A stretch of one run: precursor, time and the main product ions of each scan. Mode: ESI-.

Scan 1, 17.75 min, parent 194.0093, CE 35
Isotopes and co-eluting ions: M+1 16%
mz,Abundance
65.997,5332
75.007,110
90.008,222
96.008,149
102.008,2183
123.019,135
124.002,411
124.014,176
140.011,201
142.003,174
148.998,124
149.993,363
151.013,201
154.958,154
164.011,184
166.015,397
167.008,159
194.009,10000

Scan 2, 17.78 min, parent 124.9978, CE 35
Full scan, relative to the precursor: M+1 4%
mz,Abundance
69.993,55
79.019,69
81.008,98
81.053,66
124.998,10000

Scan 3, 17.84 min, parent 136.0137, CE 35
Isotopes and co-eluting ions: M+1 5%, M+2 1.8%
mz,Abundance
65.013,2783
65.997,7153
93.008,1199
109.003,424
109.940,1661
136.014,10000

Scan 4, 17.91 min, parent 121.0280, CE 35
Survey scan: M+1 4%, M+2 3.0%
mz,Abundance
65.997,1219
71.032,147
79.956,141
93.033,437
94.028,625
94.992,4114
121.028,10000

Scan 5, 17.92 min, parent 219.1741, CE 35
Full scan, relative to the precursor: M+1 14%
mz,Abundance
65.013,66
65.997,218
77.013,55
78.957,71
106.003,209
121.003,60
124.997,95
136.014,182
136.998,94
148.014,99
148.998,477
149.982,154
157.998,102
176.009,251
176.992,58
193.025,93
200.901,74
201.988,345
219.174,10000

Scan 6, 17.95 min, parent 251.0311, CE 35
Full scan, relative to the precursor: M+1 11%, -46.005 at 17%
mz,Abundance
126.008,269
153.019,1003
165.019,564
180.004,312
180.030,10000
181.007,560
206.010,4041
207.041,222
208.025,649
214.925,3467
232.936,1010
251.032,1134

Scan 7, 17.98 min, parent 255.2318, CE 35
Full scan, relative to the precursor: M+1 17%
mz,Abundance
254.918,144
255.232,10000
255.287,51

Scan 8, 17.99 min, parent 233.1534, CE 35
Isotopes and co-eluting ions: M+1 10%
mz,Abundance
66.000,73
98.933,80
121.127,79
136.014,442
190.014,267
206.030,133
214.925,396
233.154,10000

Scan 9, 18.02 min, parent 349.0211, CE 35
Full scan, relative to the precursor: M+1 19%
mz,Abundance
157.014,704
165.019,10000
190.014,833
206.010,587
266.021,1159
279.028,226
293.032,1194
294.015,2225
321.026,1210
349.020,2808

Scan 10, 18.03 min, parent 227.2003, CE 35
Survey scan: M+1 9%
mz,Abundance
57.033,113
73.028,183
83.049,128
87.007,159
97.064,98
102.008,219
128.024,119
128.939,293
135.030,148
136.014,131
137.939,95
141.986,98
152.096,98
156.030,177
157.014,167
157.998,216
165.127,105
172.014,111
183.030,182
183.101,139
183.137,208
184.027,107
185.009,113
198.017,193
199.025,188
201.004,336
209.993,163
227.201,10000

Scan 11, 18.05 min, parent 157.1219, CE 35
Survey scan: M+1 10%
mz,Abundance
65.013,69
74.992,50
78.957,70
83.012,137
87.044,64
90.970,628
102.008,978
113.059,381
113.096,68
130.003,225
130.039,62
139.075,61
157.122,10000

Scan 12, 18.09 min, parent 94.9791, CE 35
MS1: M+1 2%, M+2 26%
mz,Abundance
76.969,10000
94.979,7354

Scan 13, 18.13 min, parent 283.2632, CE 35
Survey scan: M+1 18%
mz,Abundance
135.944,112
256.036,237
283.263,10000

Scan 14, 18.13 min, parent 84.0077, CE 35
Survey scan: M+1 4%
mz,Abundance
70.211,4155
84.008,10000

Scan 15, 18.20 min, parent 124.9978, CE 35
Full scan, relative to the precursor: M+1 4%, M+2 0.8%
mz,Abundance
81.008,104
81.033,71
124.998,10000

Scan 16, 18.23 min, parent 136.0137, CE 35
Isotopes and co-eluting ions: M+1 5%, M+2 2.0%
mz,Abundance
65.013,2749
65.997,7334
93.008,1151
109.003,378
109.940,2112
136.014,10000

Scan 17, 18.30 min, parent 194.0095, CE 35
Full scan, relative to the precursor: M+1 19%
mz,Abundance
65.013,84
65.997,4043
75.007,87
80.012,84
90.008,123
94.992,96
96.008,188
96.968,117
102.008,1780
118.003,126
123.019,183
124.003,387
124.014,319
128.011,121
140.011,125
142.003,183
148.997,104
149.993,452
151.014,106
154.958,242
164.012,279
166.014,488
167.009,179
176.928,150
194.009,10000

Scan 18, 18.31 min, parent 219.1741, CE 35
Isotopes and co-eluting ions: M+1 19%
mz,Abundance
65.013,60
65.997,283
72.991,57
77.013,70
78.957,99
106.003,131
121.003,58
124.998,148
136.014,263
136.998,109
148.014,120
148.998,542
149.982,174
157.998,92
161.994,68
176.008,214
176.993,72
192.003,58
193.026,54
200.901,95
201.988,359
219.174,10000

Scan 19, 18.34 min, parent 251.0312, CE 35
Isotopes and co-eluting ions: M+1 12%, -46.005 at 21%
mz,Abundance
153.019,873
165.019,692
180.004,292
180.030,10000
181.007,338
206.010,4041
208.025,697
214.925,3892
232.936,1367
251.031,989

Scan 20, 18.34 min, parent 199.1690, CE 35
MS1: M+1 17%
mz,Abundance
57.033,70
73.028,249
78.958,356
83.049,101
85.028,73
87.007,123
102.008,181
117.008,116
126.008,396
128.025,117
128.995,76
137.096,191
154.003,288
154.959,452
155.035,88
155.106,2051
172.012,120
173.009,218
181.998,1501
183.002,121
199.169,10000

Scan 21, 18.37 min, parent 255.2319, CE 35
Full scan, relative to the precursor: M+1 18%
mz,Abundance
87.007,54
236.907,56
255.232,10000

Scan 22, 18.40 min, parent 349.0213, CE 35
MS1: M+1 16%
mz,Abundance
157.015,629
165.019,10000
190.014,823
206.009,439
266.021,1027
293.032,1312
294.016,2346
305.030,204
321.027,1147
349.020,3091

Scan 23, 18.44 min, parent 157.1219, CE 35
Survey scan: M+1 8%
mz,Abundance
78.957,66
83.012,136
87.044,58
90.970,649
97.064,59
102.008,818
113.059,397
113.096,83
130.003,214
139.075,70
157.122,10000

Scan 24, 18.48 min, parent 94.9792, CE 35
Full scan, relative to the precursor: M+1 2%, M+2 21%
mz,Abundance
76.969,10000
94.979,6865

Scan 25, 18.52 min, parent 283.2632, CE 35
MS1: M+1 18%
mz,Abundance
256.037,183
283.263,10000

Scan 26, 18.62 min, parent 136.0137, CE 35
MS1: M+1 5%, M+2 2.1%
mz,Abundance
65.013,2539
65.997,7441
93.008,1196
109.003,395
109.940,1655
136.014,10000

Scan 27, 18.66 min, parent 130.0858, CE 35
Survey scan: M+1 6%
mz,Abundance
59.012,113
65.997,97
73.028,113
85.064,164
86.059,127
87.044,352
88.039,357
90.970,189
112.039,106
112.934,294
113.023,123
114.950,91
130.086,10000

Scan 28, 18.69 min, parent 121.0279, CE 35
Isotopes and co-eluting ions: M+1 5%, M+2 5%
mz,Abundance
65.997,1131
71.032,129
79.956,103
93.033,554
94.028,797
94.992,4792
121.028,10000

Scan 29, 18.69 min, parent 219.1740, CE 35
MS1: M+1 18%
mz,Abundance
65.013,85
65.997,182
77.013,57
78.957,134
94.992,65
106.003,191
124.997,74
136.014,208
136.997,102
148.013,64
148.998,492
149.982,119
157.998,105
164.009,67
176.009,207
176.992,91
193.026,112
200.901,53
201.988,414
219.174,10000

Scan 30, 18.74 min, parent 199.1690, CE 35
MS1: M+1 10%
mz,Abundance
57.033,85
59.012,85
65.997,147
73.028,179
78.957,355
101.013,142
102.008,108
111.080,144
117.008,108
126.008,302
137.096,208
139.849,80
145.014,82
154.003,260
154.958,494
155.035,80
155.106,1801
155.143,118
156.031,87
157.015,85
165.071,82
172.013,190
172.026,139
173.009,208
180.955,86
181.998,1523
183.001,111
199.169,10000

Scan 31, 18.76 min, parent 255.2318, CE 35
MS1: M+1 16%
mz,Abundance
236.907,57
255.232,10000

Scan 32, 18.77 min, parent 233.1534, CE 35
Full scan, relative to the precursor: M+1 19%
mz,Abundance
52.967,65
65.997,122
74.082,71
78.957,75
96.987,73
97.866,79
112.954,76
136.014,212
181.897,73
190.015,277
206.029,111
214.925,272
233.154,10000

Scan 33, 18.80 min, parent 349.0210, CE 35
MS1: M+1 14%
mz,Abundance
157.014,651
165.019,10000
190.014,935
206.009,514
266.021,1245
279.030,268
293.032,1439
294.016,2283
321.026,1260
349.020,2642

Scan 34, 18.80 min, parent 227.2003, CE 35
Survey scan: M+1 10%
mz,Abundance
57.033,159
59.012,130
64.989,83
65.997,102
73.028,247
83.049,117
87.007,128
97.064,126
102.008,191
127.889,89
128.939,177
135.029,102
136.013,115
140.008,127
156.030,134
157.014,128
157.998,178
172.014,143
183.029,158
183.138,186
184.026,130
185.009,120
198.017,145
199.024,190
201.004,266
227.201,10000

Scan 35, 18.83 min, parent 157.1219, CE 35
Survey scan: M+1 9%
mz,Abundance
78.958,63
83.012,134
90.970,619
102.008,779
113.059,438
113.095,64
130.003,190
139.075,60
157.122,10000

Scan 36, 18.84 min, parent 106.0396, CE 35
mz,Abundance
63.961,594
64.018,799
65.013,1449
65.997,233
77.888,247
97.072,279
106.039,10000

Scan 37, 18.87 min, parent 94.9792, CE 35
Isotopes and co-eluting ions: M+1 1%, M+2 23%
mz,Abundance
76.969,10000
94.979,7080

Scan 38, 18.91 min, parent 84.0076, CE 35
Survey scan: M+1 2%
mz,Abundance
69.537,2705
77.122,2859
84.008,10000

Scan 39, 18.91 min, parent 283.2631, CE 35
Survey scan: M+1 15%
mz,Abundance
135.944,73
166.053,92
256.037,229
283.263,10000

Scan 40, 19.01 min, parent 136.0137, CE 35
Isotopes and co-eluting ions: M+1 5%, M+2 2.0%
mz,Abundance
65.013,2620
65.997,6699
67.000,176
93.008,1120
109.003,422
109.941,1542
136.014,10000

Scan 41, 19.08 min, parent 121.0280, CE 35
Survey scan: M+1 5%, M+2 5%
mz,Abundance
65.997,995
66.033,131
79.956,146
93.033,528
94.028,770
94.992,5220
121.028,10000

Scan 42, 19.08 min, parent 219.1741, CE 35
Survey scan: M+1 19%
mz,Abundance
65.013,86
65.997,215
77.013,53
78.957,123
87.007,56
106.003,179
121.003,80
124.998,91
136.013,231
136.998,86
148.998,492
149.982,152
157.998,95
176.009,242
176.994,64
193.026,60
200.901,99
201.988,337
219.174,10000

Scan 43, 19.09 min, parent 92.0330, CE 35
mz,Abundance
59.966,286
60.016,607
65.013,6304
65.997,3420
74.023,289
74.989,2910
75.989,2052
76.986,667
84.933,287
90.017,335
92.033,10000

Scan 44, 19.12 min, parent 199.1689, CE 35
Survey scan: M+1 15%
mz,Abundance
65.997,96
73.028,174
78.957,302
87.007,103
97.064,75
102.008,121
111.080,154
113.059,100
117.008,143
126.008,343
137.095,207
154.003,283
154.959,457
155.071,71
155.106,1897
155.142,117
156.018,103
172.013,115
172.026,94
173.010,175
181.123,82
181.998,1221
183.002,113
199.169,10000

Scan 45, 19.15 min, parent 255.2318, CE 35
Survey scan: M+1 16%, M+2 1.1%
mz,Abundance
211.133,55
236.907,74
255.232,10000

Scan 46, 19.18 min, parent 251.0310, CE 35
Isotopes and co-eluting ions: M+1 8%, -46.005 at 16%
mz,Abundance
153.019,894
165.019,580
180.004,367
180.030,10000
181.007,399
206.010,4094
208.025,664
214.925,5859
232.936,1882
251.031,1148

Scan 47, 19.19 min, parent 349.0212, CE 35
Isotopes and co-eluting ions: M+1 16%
mz,Abundance
157.014,446
165.019,10000
190.014,914
206.010,284
266.021,1263
293.032,1296
294.016,2083
312.849,221
321.027,908
349.020,2428

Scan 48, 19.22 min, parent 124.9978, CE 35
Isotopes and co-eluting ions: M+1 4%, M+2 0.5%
mz,Abundance
69.033,65
81.008,107
94.042,56
124.998,10000

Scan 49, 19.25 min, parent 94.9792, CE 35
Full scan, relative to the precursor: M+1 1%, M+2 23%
mz,Abundance
76.969,10000
94.979,7104

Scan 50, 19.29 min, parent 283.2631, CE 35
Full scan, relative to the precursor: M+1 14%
mz,Abundance
166.052,129
178.924,62
184.150,51
246.208,50
256.037,177
256.925,64
283.263,10000

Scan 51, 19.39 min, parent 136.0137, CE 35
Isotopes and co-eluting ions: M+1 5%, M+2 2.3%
mz,Abundance
65.013,2666
65.997,6929
67.000,169
93.008,1241
109.003,416
109.941,1743
136.014,10000

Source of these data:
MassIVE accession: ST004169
